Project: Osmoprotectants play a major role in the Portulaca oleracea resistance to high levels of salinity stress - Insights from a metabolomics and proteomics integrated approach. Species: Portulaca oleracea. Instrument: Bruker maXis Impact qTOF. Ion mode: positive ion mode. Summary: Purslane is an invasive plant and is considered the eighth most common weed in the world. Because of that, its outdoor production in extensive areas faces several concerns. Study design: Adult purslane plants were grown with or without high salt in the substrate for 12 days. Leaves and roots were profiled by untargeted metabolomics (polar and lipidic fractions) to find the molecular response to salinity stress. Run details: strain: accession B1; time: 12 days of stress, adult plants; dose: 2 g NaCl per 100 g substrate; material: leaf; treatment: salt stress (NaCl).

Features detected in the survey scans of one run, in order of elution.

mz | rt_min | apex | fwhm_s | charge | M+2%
219.1 | 7.42 | 1.5e3 | 2 | - | -
417.2 | 7.42 | 1.3e3 | 2 | - | -
191.1 | 7.43 | 2.1e3 | 3 | - | -
439.2 | 7.43 | 2.0e3 | 4 | - | -
355.1 | 7.45 | 2.4e3 | 2 | - | -
87.0 | 7.45 | 1.9e3 | 14 | - | -
130.2 | 7.47 | 1.6e3 | 3 | - | -
344.2 | 7.48 | 1.3e3 | 2 | - | -
119.1 | 7.51 | 1.9e3 | 3 | - | -
96.5 | 7.51 | 1.3e3 | 2 | - | -
211.1 | 7.55 | 2.4e3 | 2 | - | -
721.2 | 7.55 | 1.7e3 | 2 | - | -
388.1 | 7.55 | 2.8e3 | 4 | - | -
305.1 | 7.56 | 2.5e3 | 4 | - | -
411.2 | 7.58 | 2.6e3 | 4 | - | -
682.2 | 7.63 | 2.8e3 | 3 | - | -
96.0 | 7.63 | 1.1e3 | 3 | - | -
119.1 | 7.64 | 1.5e3 | 10 | - | -
991.3 | 7.69 | 1.4e3 | 3 | - | -
990.3 | 7.71 | 2.2e3 | 4 | - | -
411.2 | 7.71 | 1.9e3 | 3 | - | -
371.2 | 7.71 | 1.9e3 | 2 | - | -
180.1 | 7.71 | 1.9e3 | 3 | - | -
584.3 | 7.72 | 2.1e3 | 3 | - | -
388.3 | 7.72 | 1.7e3 | 2 | - | -
427.1 | 7.74 | 2.5e3 | 6 | - | -
153.1 | 7.76 | 1.9e3 | 3 | - | -
404.2 | 7.76 | 1.9e3 | 3 | - | -
207.1 | 7.77 | 1.9e3 | 3 | - | -
1004.3 | 7.78 | 2.1e3 | 3 | - | -
828.3 | 7.80 | 1.9e3 | 2 | - | -
225.1 | 7.84 | 2.0e3 | 3 | - | -
105.0 | 7.85 | 1.6e3 | 3 | - | -
119.1 | 7.85 | 1.5e3 | 4 | - | -
339.1 | 7.86 | 1.4e3 | 2 | - | -
207.1 | 7.90 | 2.0e3 | 4 | - | -
409.2 | 7.90 | 1.8e3 | 3 | - | -
195.1 | 7.93 | 1.5e3 | 3 | - | -
237.1 | 7.97 | 2.8e3 | 4 | - | -
504.1 | 7.97 | 2.6e3 | 3 | - | -
